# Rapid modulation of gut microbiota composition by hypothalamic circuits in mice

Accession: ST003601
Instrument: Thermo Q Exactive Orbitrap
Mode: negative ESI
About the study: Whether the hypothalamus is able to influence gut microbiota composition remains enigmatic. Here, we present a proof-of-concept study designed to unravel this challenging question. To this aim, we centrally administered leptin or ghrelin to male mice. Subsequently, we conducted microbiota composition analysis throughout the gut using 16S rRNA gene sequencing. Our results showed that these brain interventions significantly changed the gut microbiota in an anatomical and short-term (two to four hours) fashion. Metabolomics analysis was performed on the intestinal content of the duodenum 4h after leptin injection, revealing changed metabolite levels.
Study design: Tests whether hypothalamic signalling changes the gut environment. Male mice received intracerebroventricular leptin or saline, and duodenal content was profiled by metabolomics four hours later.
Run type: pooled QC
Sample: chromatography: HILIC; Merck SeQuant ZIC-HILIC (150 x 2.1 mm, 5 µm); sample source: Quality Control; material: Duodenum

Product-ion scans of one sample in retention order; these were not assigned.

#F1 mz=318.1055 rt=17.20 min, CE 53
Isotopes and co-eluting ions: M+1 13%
50.9715/40 61.9884/66 91.9925/100 131.8542/65 175.1768/63

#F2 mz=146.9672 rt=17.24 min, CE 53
61.9883/100

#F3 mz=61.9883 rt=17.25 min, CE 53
61.9884/100

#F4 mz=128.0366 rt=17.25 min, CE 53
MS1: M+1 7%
51.2366/3 70.7048/3 78.3947/4 78.7842/3 86.3894/3 90.1626/3 91.9901/8 112.0738/4 121.3242/3 128.0368/100

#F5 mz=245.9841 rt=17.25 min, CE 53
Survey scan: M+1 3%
58.9952/2 61.9884/100 91.9910/4 178.0199/2

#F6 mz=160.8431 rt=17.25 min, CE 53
66.8874/17 81.0711/19 91.9939/26 156.8044/22 160.8434/100

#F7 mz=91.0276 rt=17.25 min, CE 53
51.6035/90 57.3768/100

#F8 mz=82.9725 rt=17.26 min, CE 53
55.1561/94 55.6002/98 56.7580/96 64.8739/100

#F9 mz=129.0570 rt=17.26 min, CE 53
84.9438/100 85.9449/22 91.9902/30

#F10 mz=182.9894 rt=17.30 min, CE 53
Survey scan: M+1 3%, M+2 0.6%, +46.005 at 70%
68.9959/100 112.9871/24

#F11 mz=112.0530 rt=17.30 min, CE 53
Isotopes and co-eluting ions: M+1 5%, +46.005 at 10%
60.1869/5 61.8087/4 91.5936/5 91.9925/5 93.4355/5 110.2896/4 112.0531/100

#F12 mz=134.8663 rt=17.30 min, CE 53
65.0149/30 66.0101/10 84.1029/12 89.0253/30 91.9909/43 92.0262/100 134.8669/49

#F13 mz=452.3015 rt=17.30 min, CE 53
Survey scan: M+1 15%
54.0455/61 54.3068/64 55.9269/67 58.2851/73 63.1721/75 65.1769/100 77.0417/77 104.4849/85

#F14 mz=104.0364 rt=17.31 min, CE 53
69.9072/35 72.0093/42 74.0249/47 91.9906/100

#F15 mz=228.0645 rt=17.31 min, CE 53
66.0151/55 78.9598/100 85.8792/42 127.9326/44

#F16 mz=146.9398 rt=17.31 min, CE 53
61.9883/100

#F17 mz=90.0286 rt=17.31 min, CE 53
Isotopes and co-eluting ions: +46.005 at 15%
69.1668/64 73.0761/63 73.4800/75 90.0286/100

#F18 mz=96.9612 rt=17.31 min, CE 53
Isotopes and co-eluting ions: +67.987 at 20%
59.0386/7 78.9595/89 79.9579/41 90.9543/9 91.9931/9 96.9612/100

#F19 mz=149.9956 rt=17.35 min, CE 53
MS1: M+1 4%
97.9695/81 101.0005/95 142.8836/91 149.9967/100

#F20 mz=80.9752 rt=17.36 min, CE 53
51.6023/97 65.2467/81 67.6649/100 78.9608/97

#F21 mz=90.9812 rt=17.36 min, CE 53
50.9235/90 65.8333/100 68.5068/81 80.3533/95

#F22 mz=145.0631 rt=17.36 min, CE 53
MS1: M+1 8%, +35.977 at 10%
50.7855/69 50.8633/75 53.4835/78 60.0146/90 64.8442/82 74.2389/88 75.3459/75 82.1650/83 84.1342/82 119.6156/100 136.8893/93

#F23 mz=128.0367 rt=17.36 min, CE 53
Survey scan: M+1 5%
74.5511/32 84.6859/34 84.9441/100 86.3486/38 108.7934/33

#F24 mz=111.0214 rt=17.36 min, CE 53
78.9594/100 84.1078/43 91.9914/63 111.0215/71

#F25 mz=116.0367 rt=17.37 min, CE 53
54.4670/78 76.2491/87 89.3855/89 93.1748/86 100.1288/100 116.0358/80

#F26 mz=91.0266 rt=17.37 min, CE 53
52.1576/95 53.6005/85 60.0534/100

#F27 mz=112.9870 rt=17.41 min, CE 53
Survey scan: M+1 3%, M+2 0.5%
68.9959/100 91.9892/3 91.9938/2 112.9869/5

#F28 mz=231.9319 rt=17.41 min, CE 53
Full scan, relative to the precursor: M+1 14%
59.4759/25 61.9884/56 62.6982/26 76.7379/27 77.4519/26 99.9271/100 132.5519/29 156.6433/33

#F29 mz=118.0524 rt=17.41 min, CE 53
55.6914/33 56.1989/38 56.6885/37 65.1026/35 74.0250/100 76.3248/44 91.9902/57 102.9013/45

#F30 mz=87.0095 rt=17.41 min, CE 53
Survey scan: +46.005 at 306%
78.4633/100 87.0093/97

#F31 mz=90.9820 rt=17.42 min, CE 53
54.8530/74 58.0171/83 62.6685/78 67.6905/100 76.5761/87 88.0267/89

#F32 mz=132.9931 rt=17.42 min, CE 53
68.9958/90 71.0140/92 91.9908/42 115.0052/100

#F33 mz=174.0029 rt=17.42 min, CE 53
55.0421/11 61.9884/100 84.9060/11 85.0202/11 107.9106/11

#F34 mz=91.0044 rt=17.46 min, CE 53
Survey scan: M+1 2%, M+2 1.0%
55.1530/69 70.3168/100 81.9267/81

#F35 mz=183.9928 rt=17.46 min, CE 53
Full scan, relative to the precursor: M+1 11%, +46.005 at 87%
68.9959/100 69.9993/38 71.9770/8 91.9925/9 113.9903/23

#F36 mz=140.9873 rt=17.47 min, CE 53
66.6627/82 73.7703/73 80.5457/78 91.9899/100 96.4066/92 138.9550/71

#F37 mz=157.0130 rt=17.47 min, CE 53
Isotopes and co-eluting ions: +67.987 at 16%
56.5913/55 64.7768/64 86.0425/61 89.0254/100 97.6286/75 115.2341/76 134.5636/66

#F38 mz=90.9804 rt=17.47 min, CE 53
52.2657/79 52.4917/79 69.7387/80 76.0549/100

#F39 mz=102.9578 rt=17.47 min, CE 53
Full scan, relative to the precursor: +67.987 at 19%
52.4729/80 55.1759/84 69.1194/85 69.4787/96 70.5258/100 71.7799/85 98.6926/83

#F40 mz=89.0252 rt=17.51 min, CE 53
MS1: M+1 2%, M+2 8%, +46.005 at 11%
71.0141/4 81.0455/2 89.0251/100

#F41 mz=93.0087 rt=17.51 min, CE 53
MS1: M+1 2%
50.3933/80 52.1464/78 63.4724/82 71.6335/78 77.6414/100 87.6507/82

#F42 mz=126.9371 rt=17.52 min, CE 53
82.9465/100 91.9928/14 93.9897/12

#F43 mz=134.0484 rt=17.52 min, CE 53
57.9769/20 107.0377/43 134.0489/100

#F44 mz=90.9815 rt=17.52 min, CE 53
51.0796/100 67.0293/92 74.5274/94

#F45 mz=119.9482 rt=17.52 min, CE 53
52.0209/8 52.9960/8 57.0406/8 61.9883/100 74.0688/10 105.9262/10

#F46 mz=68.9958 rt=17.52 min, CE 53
59.8139/100 60.4632/99

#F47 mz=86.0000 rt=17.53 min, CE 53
86.0001/100

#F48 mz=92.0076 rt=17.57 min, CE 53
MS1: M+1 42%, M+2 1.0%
53.3996/76 54.9144/84 60.0505/95 63.6553/100 70.4156/89

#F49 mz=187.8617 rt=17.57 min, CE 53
59.9273/3 61.9884/100 83.9083/4 136.0309/3 141.8695/66 159.8801/47

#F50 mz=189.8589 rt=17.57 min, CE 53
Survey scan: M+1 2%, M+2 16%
53.0100/5 58.9149/5 61.9883/100 87.0557/6 91.9905/7 119.8729/6 143.8666/62 161.8773/49

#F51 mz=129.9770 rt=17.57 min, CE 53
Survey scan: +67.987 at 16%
52.7671/3 61.9883/100 65.3684/3 81.0183/4 99.7563/4
